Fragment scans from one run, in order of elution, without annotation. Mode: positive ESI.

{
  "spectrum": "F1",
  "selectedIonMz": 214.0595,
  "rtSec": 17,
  "peak_list": {"214.0601": 100,"110.0733": 48,"156.0764": 45,"116.0713": 45,"151.0847": 33,"167.0971": 30,"195.0722": 30,"95.0016": 26,"98.9742": 25,"177.0080": 24,"212.1012": 24,"174.9829": 23,"125.9815": 21,"192.9978": 21,"174.0260": 20,"197.0263": 20,"115.0880": 18,"195.1462": 11,"115.1179": 8,"152.9988": 7,"156.0391": 6}
}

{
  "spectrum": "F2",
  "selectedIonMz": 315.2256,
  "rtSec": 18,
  "peak_list": {"315.2249": 100,"239.0454": 7,"221.0328": 7,"131.0043": 6,"180.1513": 6,"97.0590": 5,"117.0109": 5,"166.0157": 5,"136.0851": 5,"154.1875": 4,"288.1084": 4,"197.1267": 4,"95.0656": 4,"161.9661": 4,"275.0685": 4,"182.0394": 4,"256.0152": 4,"258.0284": 4,"300.1853": 4,"188.0301": 4,"278.0601": 4,"282.1536": 4,"77.0810": 4,"183.0908": 4,"237.0573": 4,"213.0905": 4,"133.0860": 4,"147.9842": 4,"165.0564": 4,"211.0155": 4,"296.1049": 4,"262.1119": 4,"110.9917": 4,"171.0562": 4,"176.1248": 4,"203.1034": 4}
}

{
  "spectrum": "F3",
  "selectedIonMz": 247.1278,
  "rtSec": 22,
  "peak_list": {"118.0872": 100,"166.0899": 76,"199.0368": 54,"132.1028": 53,"176.1112": 51,"213.9977": 48,"245.0939": 46,"245.0608": 45,"227.0471": 42,"231.0993": 41,"99.0453": 39,"184.0895": 39,"143.1151": 38,"111.0041": 36,"228.1272": 35,"229.1197": 34,"230.0528": 34,"120.0637": 33,"193.1317": 33,"160.0543": 33,"232.0827": 32,"122.0321": 31,"185.0942": 31,"204.9880": 31,"230.1033": 31,"188.0626": 29,"188.0872": 29,"134.0404": 28,"130.9684": 25,"231.1226": 25,"231.1559": 25,"244.1445": 23,"145.0788": 22,"227.1071": 22,"234.1611": 21,"137.1084": 21}
}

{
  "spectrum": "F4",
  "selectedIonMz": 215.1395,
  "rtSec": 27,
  "peak_list": {"215.1382": 100,"116.0748": 54,"183.1015": 42,"195.0755": 42,"208.0770": 38,"199.0593": 37,"200.0771": 30,"191.0081": 29,"154.0836": 27,"213.1244": 13}
}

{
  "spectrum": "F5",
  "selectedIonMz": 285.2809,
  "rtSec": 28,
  "peak_list": {"217.0480": 100,"227.0832": 96,"153.0355": 85,"238.0847": 81,"255.0543": 81,"223.2072": 78,"270.2538": 78,"131.0027": 74,"185.1105": 74,"247.2454": 69,"270.1429": 69,"214.1317": 67,"223.1299": 67,"228.1221": 67,"116.0677": 65,"165.1833": 65,"283.1941": 65,"140.0015": 63,"155.0857": 63,"223.0942": 61,"283.1304": 61,"226.0647": 56,"156.0762": 44,"175.1117": 43,"132.1029": 35,"117.0217": 33}
}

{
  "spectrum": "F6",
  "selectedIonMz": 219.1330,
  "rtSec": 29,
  "peak_list": {"219.1344": 100,"173.1306": 58,"132.1037": 56,"217.1020": 41,"176.1208": 35,"207.0618": 25,"113.0092": 24,"128.9990": 23,"141.0938": 22,"183.1013": 21,"179.8974": 20,"185.1239": 20,"108.8840": 19,"122.0233": 19,"183.1363": 19,"155.0336": 19,"201.1298": 19,"203.0493": 19,"204.0658": 18,"114.0589": 17,"133.1081": 17,"174.1254": 17,"131.8421": 17,"144.1167": 17,"185.0752": 17,"204.0942": 17,"202.0127": 15,"217.0816": 15,"167.1045": 15,"175.0879": 15,"200.0938": 14,"199.9953": 12,"190.8024": 8,"132.0182": 6,"143.0722": 6,"177.1188": 6}
}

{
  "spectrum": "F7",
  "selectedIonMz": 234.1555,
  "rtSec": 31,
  "peak_list": {"128.9606": 100,"163.0366": 100,"200.0855": 100,"136.9221": 98,"217.1021": 98,"134.1188": 96,"177.0077": 94,"144.8919": 91,"173.0714": 91,"181.0980": 91,"98.0693": 87,"216.0464": 87,"225.0335": 87,"207.0304": 85,"113.9530": 83,"211.9212": 79,"199.0930": 70,"202.0411": 57,"116.9936": 53,"232.0737": 49,"179.9349": 11}
}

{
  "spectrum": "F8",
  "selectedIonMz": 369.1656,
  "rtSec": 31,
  "peak_list": {"120.0824": 100,"367.2693": 91,"367.2974": 73,"323.0145": 67,"206.1330": 60,"166.0837": 58,"301.2949": 57,"199.1463": 55,"353.3394": 53,"296.1218": 52,"330.7939": 51,"146.9908": 47,"204.0887": 46,"218.1712": 46,"305.0547": 45,"149.0585": 44,"202.0863": 43,"253.1191": 37,"262.0881": 37,"207.1135": 35,"284.3238": 31,"233.0418": 29,"236.0317": 29,"361.4244": 27,"350.2039": 13,"177.1560": 5}
}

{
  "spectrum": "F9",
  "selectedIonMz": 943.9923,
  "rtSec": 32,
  "peak_list": {"943.9921": 100,"573.9899": 30,"383.1524": 26,"123.1339": 22,"443.0219": 22,"335.9684": 21,"450.0914": 20,"631.5614": 20,"808.1328": 18,"265.0541": 18,"206.1408": 16,"301.1188": 16,"461.8372": 15,"411.1810": 14,"763.7921": 14,"938.6652": 14,"770.0917": 14,"130.0341": 13,"691.1040": 13,"489.8837": 12,"581.9034": 11,"706.2010": 11,"939.9522": 11,"932.3469": 7,"329.9945": 7,"940.3123": 6,"506.9354": 3}
}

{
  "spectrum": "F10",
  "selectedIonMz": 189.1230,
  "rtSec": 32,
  "peak_list": {"132.1060": 100,"189.1227": 42,"145.9551": 40,"149.9687": 39,"187.1414": 37,"187.0953": 32,"155.1031": 31,"101.9641": 30,"117.0346": 28,"110.9790": 24,"129.0488": 23,"144.1264": 20,"143.1199": 19}
}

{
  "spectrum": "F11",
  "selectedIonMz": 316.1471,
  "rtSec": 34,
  "peak_list": {"187.0678": 100,"279.9844": 84,"114.0929": 72,"257.1434": 63,"226.1185": 59,"256.9839": 58,"213.1630": 57,"247.0482": 55,"272.1644": 55,"160.0241": 53,"199.9664": 53,"198.0357": 50,"244.9662": 50,"211.1021": 49,"279.1926": 49,"170.9754": 47,"314.1690": 46,"228.1280": 45,"269.0151": 45,"269.0380": 43,"153.0724": 41,"252.2333": 34,"106.0515": 28,"269.3220": 18,"187.1713": 11}
}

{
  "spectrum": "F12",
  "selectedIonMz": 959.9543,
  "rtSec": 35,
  "peak_list": {"781.3493": 100,"869.5088": 87,"312.1235": 85,"431.8130": 80,"782.9022": 78,"580.1812": 76,"833.8900": 74,"859.3976": 74,"870.9354": 69,"724.6454": 65,"779.1312": 65,"639.0154": 63,"957.9702": 63,"192.8304": 61,"548.1772": 61,"757.8141": 59,"741.7385": 57,"957.3174": 57,"958.0133": 57,"753.0662": 52,"748.0392": 48,"852.9048": 46,"238.9822": 44,"870.1251": 44,"599.4509": 22,"361.0046": 11,"748.1808": 11}
}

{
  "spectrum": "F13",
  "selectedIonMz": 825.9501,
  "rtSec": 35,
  "peak_list": {"168.9879": 100,"797.5147": 85,"592.9684": 84,"741.5759": 80,"727.9708": 78,"257.0446": 75,"305.2111": 73,"317.0406": 73,"658.8585": 71,"291.0885": 69,"822.0132": 69,"228.1281": 67,"388.2451": 67,"643.5865": 67,"735.9611": 64,"797.5765": 64,"655.8729": 62,"695.9625": 62,"767.7463": 60,"479.9749": 56,"799.0779": 56,"673.1099": 55,"607.1695": 51,"784.7465": 51,"824.0287": 51,"428.9725": 45,"693.9531": 45,"784.6963": 40,"783.4591": 38,"823.0521": 35,"765.7128": 33,"733.1562": 31,"780.6207": 27,"499.8893": 16,"390.7982": 9}
}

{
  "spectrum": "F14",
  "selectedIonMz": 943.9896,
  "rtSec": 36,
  "peak_list": {"943.9772": 100,"719.5115": 31,"940.0439": 29,"548.6573": 27,"631.1215": 25,"699.9111": 24,"267.1579": 23,"783.5372": 22,"728.2931": 21,"205.0878": 21,"816.9316": 21,"567.6424": 18,"750.0165": 18,"643.1021": 17,"781.9225": 17,"928.6317": 17,"936.0758": 17,"712.5672": 16,"736.0746": 14,"726.9402": 12,"837.5146": 12,"940.7823": 12,"860.7518": 11,"535.6179": 10,"566.2587": 8,"740.5250": 8,"744.5706": 8,"775.4859": 8,"351.8222": 3}
}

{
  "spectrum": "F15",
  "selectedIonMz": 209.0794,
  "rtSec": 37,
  "peak_list": {"207.1415": 100,"148.0689": 33,"110.0668": 30,"170.0191": 30,"184.9914": 30,"122.9661": 29,"209.0829": 29,"98.9859": 28,"189.1341": 28,"189.0082": 27,"195.1339": 26,"139.9803": 24,"175.0801": 24,"161.0050": 21,"147.1163": 20,"167.0815": 20,"170.9728": 19,"190.0356": 18,"174.9906": 18,"193.0489": 18,"180.9026": 12,"192.9079": 9}
}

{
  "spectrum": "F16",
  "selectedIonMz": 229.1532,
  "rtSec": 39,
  "peak_list": {"116.0692": 100,"229.1561": 100,"210.0487": 71,"167.1019": 70,"189.9615": 68,"195.1059": 66,"116.9764": 62,"169.0421": 62,"163.9118": 61,"227.0741": 60,"92.0988": 58,"181.0444": 56,"110.1044": 53,"104.9477": 51,"118.0810": 51,"145.9406": 51,"211.1483": 51,"207.0160": 48,"183.0367": 47,"214.0821": 47,"183.1121": 44,"128.9492": 42,"205.1390": 42,"208.9821": 39,"169.9827": 35,"196.0606": 35,"201.1566": 35,"209.0857": 31,"107.8627": 30,"167.8256": 25,"101.0698": 6}
}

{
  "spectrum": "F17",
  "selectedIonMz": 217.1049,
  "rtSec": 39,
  "peak_list": {"217.1054": 100,"192.9962": 46,"200.9675": 40,"151.0453": 38,"215.0908": 34,"215.1433": 30,"183.0960": 29,"141.0891": 27,"149.0123": 27,"200.0741": 26,"170.0398": 24,"171.0144": 12}
}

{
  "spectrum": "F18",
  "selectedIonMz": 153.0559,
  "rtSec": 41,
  "peak_list": {"133.1066": 100,"113.0177": 98,"151.1067": 89,"91.0552": 62}
}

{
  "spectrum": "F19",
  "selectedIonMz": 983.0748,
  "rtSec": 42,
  "peak_list": {"922.0361": 100,"755.4654": 30,"304.1584": 30,"195.0504": 27,"317.8241": 26,"847.8786": 26,"355.8614": 26,"488.7345": 26,"353.2682": 25,"801.9775": 24,"497.7822": 23,"775.2694": 23,"678.9874": 23,"752.9076": 22,"626.8486": 21,"634.8414": 21,"768.2424": 21,"776.1396": 21,"790.9915": 21,"677.9689": 19,"922.9150": 18,"800.8170": 17,"923.0057": 16,"370.1060": 16,"474.9564": 16,"859.9867": 15,"827.0075": 14,"943.9771": 13,"736.8951": 12,"363.9333": 7,"760.6435": 5,"695.2903": 4}
}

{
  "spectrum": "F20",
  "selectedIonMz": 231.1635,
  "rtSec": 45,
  "peak_list": {"183.1132": 100,"229.1510": 84,"129.0645": 54,"187.1250": 53,"169.0551": 52,"189.9560": 52,"193.9263": 51,"144.9565": 49,"128.0424": 47,"229.1183": 44,"118.0918": 43,"128.9493": 42,"146.0488": 41,"106.0535": 40,"120.0812": 34,"188.9780": 34,"116.0720": 33,"164.9377": 32,"197.9097": 30,"161.9938": 25,"192.9686": 15,"133.1732": 5}
}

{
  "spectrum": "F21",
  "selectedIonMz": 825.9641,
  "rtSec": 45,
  "peak_list": {"825.9673": 100,"692.5275": 38,"496.3268": 36,"696.9758": 36,"543.8660": 36,"233.0296": 35,"661.7931": 35,"713.5021": 33,"731.9817": 33,"749.4766": 33,"241.0973": 32,"605.9684": 32,"742.9149": 32,"795.4194": 32,"779.1365": 29,"436.7482": 28,"822.0327": 28,"736.5756": 27,"723.3224": 26,"726.0012": 25,"790.7508": 24,"357.8201": 23,"724.6558": 22,"823.4401": 20,"370.0103": 19,"731.3680": 14,"774.2723": 14,"106.8523": 14,"823.7827": 9}
}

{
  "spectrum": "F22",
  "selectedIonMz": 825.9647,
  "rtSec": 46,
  "peak_list": {"825.9629": 100,"697.8327": 21,"581.9273": 20,"646.8622": 19,"703.5485": 19,"729.6685": 18,"556.0096": 16,"672.8981": 15,"766.7760": 15,"135.0030": 15,"649.9992": 14,"735.0596": 14,"589.8274": 14,"734.9355": 14,"570.7665": 13,"646.7863": 13,"438.8387": 12,"693.5231": 11,"695.4899": 11,"637.8588": 11,"822.0211": 11,"647.1407": 10,"454.0350": 9,"803.6130": 7,"607.6108": 2}
}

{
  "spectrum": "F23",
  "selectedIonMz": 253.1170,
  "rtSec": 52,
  "peak_list": {"253.1159": 100,"133.0927": 36,"235.0786": 32,"212.9363": 29,"109.0648": 28,"251.1250": 28,"251.0587": 27,"229.9923": 26,"216.9628": 24,"237.2163": 24,"138.0631": 23,"247.0731": 21,"251.1029": 21,"239.1574": 20,"219.2111": 18}
}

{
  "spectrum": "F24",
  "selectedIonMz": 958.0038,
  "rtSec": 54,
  "peak_list": {"486.9672": 100,"249.0510": 79,"455.7071": 71,"532.0721": 69,"957.9911": 65,"403.1891": 63,"226.0735": 62,"922.9993": 60,"595.0731": 56,"566.9356": 54,"691.0198": 54,"659.0311": 52,"622.9480": 50,"840.7480": 48,"790.9856": 44,"826.4293": 38,"668.9438": 23,"839.7097": 21,"839.9980": 12,"110.8888": 10,"564.0865": 10,"671.9456": 10}
}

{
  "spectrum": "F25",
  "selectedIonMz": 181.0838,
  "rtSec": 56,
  "peak_list": {"181.0846": 100,"141.9567": 64,"159.9703": 39,"114.0418": 30,"155.1030": 30,"95.0518": 27,"80.0478": 26,"155.0757": 26,"147.0437": 25,"140.0414": 24,"97.9678": 24,"146.0391": 24,"123.0455": 22,"160.0568": 22,"149.0536": 22,"163.9424": 20,"139.9613": 19,"130.9069": 9,"151.0037": 8,"179.0629": 6}
}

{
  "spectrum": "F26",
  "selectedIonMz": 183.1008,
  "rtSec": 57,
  "peak_list": {"183.0985": 100,"141.9568": 70,"163.9386": 34,"138.0607": 33,"125.9923": 31,"181.0818": 28,"141.9816": 27,"165.0603": 27,"110.0375": 26,"125.9655": 25,"157.9838": 24,"97.9884": 23,"181.1728": 23,"151.0379": 23,"159.9712": 22,"165.0859": 22,"141.0322": 21,"114.0567": 20,"97.9628": 19,"120.8412": 18,"139.0774": 18,"153.0230": 17,"167.0659": 17,"165.0041": 16,"164.0290": 16,"142.0338": 12,"154.0538": 12,"149.0535": 4}
}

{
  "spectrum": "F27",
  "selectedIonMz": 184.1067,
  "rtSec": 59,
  "peak_list": {"141.9576": 100,"143.0412": 56,"159.9738": 56,"182.0956": 53,"127.8915": 48,"182.0257": 43,"97.9688": 37,"167.1071": 37,"123.0830": 30}
}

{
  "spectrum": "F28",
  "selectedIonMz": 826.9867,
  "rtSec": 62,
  "peak_list": {"561.9146": 100,"470.9097": 86,"634.0042": 81,"696.4611": 80,"625.6135": 78,"210.9113": 76,"628.4691": 76,"687.1959": 73,"366.7863": 71,"410.8702": 69,"535.8065": 69,"800.5917": 66,"284.8878": 63,"424.9833": 58,"662.8123": 58,"673.8843": 56,"794.6563": 56,"263.9018": 53,"337.8934": 49,"614.0541": 47,"581.9175": 46,"668.3112": 46,"550.9623": 44,"579.9461": 44,"761.8790": 44,"825.0856": 42,"701.8865": 41,"807.7931": 30,"348.0174": 17,"651.5577": 17}
}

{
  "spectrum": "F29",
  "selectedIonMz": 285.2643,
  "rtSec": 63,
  "peak_list": {"251.1632": 100,"229.2206": 85,"264.8955": 78,"215.2049": 77,"283.2860": 75,"225.1124": 73,"226.9964": 72,"242.9676": 70,"191.2035": 68,"198.0387": 63,"163.1511": 58,"213.0005": 58,"224.0942": 58,"226.0648": 58,"242.2825": 55,"283.1429": 53,"149.0052": 47,"267.7243": 47,"237.7288": 28}
}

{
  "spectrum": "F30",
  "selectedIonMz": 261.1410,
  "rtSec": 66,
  "peak_list": {"261.1424": 100,"220.0754": 18,"160.1248": 18,"208.2635": 17,"243.1691": 17,"201.0663": 17,"115.0857": 16,"129.0578": 16,"142.9818": 16,"220.1197": 16,"245.0627": 15,"132.1024": 14,"199.0536": 13,"245.1780": 13,"245.0970": 12,"245.1219": 12,"244.9848": 11,"227.1641": 11,"259.1964": 11,"125.0604": 11,"114.9960": 10,"102.9269": 7,"243.0294": 7}
}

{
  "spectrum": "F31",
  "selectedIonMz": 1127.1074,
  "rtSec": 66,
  "peak_list": {"188.0715": 100,"205.0985": 89,"922.0269": 43,"170.0658": 34,"365.2862": 29,"116.0484": 27,"203.9152": 26,"726.4409": 25,"207.0991": 24,"625.3846": 24,"203.0493": 23,"923.0178": 23,"984.5649": 22,"867.4381": 20,"206.1005": 19,"822.0073": 19,"936.0205": 18,"960.8116": 18,"594.9277": 17,"662.1567": 15,"570.7152": 14,"730.0392": 13,"1111.2882": 12,"570.8852": 12,"943.9893": 12,"955.4091": 8,"570.7637": 6,"571.0374": 6,"276.1880": 4,"817.8529": 4}
}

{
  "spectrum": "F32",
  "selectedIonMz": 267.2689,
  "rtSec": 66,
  "peak_list": {"120.0833": 100,"265.1383": 90,"265.1674": 76,"225.9898": 69,"139.1104": 61,"146.0596": 50,"142.0670": 49,"226.0227": 49,"183.1041": 47,"177.9594": 46,"207.0647": 43,"131.0003": 42,"174.9905": 41,"235.2923": 34,"219.0138": 33,"265.2420": 31,"213.1223": 24,"237.0540": 11}
}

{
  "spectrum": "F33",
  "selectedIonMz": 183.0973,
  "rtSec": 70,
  "peak_list": {"183.0989": 100,"141.9553": 20,"159.9755": 14,"97.9656": 13,"167.0813": 12,"181.0845": 11,"124.0497": 11,"98.9640": 11,"123.0830": 11,"100.0380": 10,"136.0779": 9,"157.0223": 9}
}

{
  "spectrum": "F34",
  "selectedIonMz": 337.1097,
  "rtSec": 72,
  "peak_list": {"300.2249": 100,"114.1014": 86,"241.9170": 86,"163.0442": 80,"202.9501": 75,"181.0524": 73,"289.0920": 68,"105.0680": 66,"335.1735": 64,"236.9529": 59,"276.9559": 57,"277.2607": 45,"195.8795": 27}
}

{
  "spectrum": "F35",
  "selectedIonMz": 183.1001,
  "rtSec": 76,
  "peak_list": {"183.0997": 100,"141.9609": 35,"181.0702": 24,"95.0169": 23,"154.9642": 22,"163.9475": 22,"165.0502": 21,"159.9662": 20,"142.9817": 20,"163.0060": 20,"160.9191": 15,"160.9696": 13,"137.0175": 5}
}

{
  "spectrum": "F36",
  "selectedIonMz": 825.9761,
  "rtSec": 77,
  "peak_list": {"213.0961": 100,"445.1984": 100,"615.5493": 100,"621.5185": 96,"188.0763": 92,"183.1148": 89,"356.8495": 89,"473.9376": 87,"628.0051": 81,"821.9901": 81,"545.0687": 79,"557.9540": 79,"419.7970": 72,"464.1065": 68,"762.8955": 68,"215.9790": 66,"753.0113": 64,"746.5536": 60,"581.9175": 57,"632.1664": 51,"820.7239": 51,"775.0422": 43,"329.1236": 21,"519.3778": 17,"471.5663": 13,"736.3010": 11}
}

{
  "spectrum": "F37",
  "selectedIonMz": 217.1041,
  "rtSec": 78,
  "peak_list": {"174.9905": 100,"109.0669": 56,"153.0896": 52,"182.0822": 36}
}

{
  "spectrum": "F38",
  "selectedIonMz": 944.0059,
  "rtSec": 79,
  "peak_list": {"943.9975": 100,"745.0106": 16,"781.2048": 14,"592.0626": 12,"778.8869": 12,"489.0384": 11,"704.4094": 11,"738.9553": 11,"274.9101": 10,"542.8550": 10,"704.8004": 10,"930.3488": 9,"574.8772": 8,"746.3366": 6,"781.5608": 5,"573.9757": 5,"662.1774": 3,"159.8531": 2,"518.5439": 2,"874.1864": 2}
}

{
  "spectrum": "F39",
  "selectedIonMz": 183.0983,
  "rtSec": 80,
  "peak_list": {"183.0990": 100,"141.9592": 39,"136.0851": 26,"181.0847": 22,"142.9581": 19,"112.9565": 19,"122.0652": 18,"159.9639": 15,"78.9212": 12,"147.0705": 2}
}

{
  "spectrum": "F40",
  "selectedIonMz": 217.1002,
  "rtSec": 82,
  "peak_list": {"217.1034": 100,"176.9654": 35,"130.0114": 29,"196.9842": 28,"167.0121": 26,"146.9980": 25,"172.9851": 25,"165.0043": 23,"177.0951": 23,"180.9535": 21,"198.0442": 19,"112.9734": 17,"191.1484": 11,"122.0608": 6}
}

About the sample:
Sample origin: Homo sapiens
MS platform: maXis
Run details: clinical group: healthy; material: skin swab; extract: ethanol-water (1:1); method: electrospray ionization (positive), C18 reverse phase, maXis Impact
Dataset: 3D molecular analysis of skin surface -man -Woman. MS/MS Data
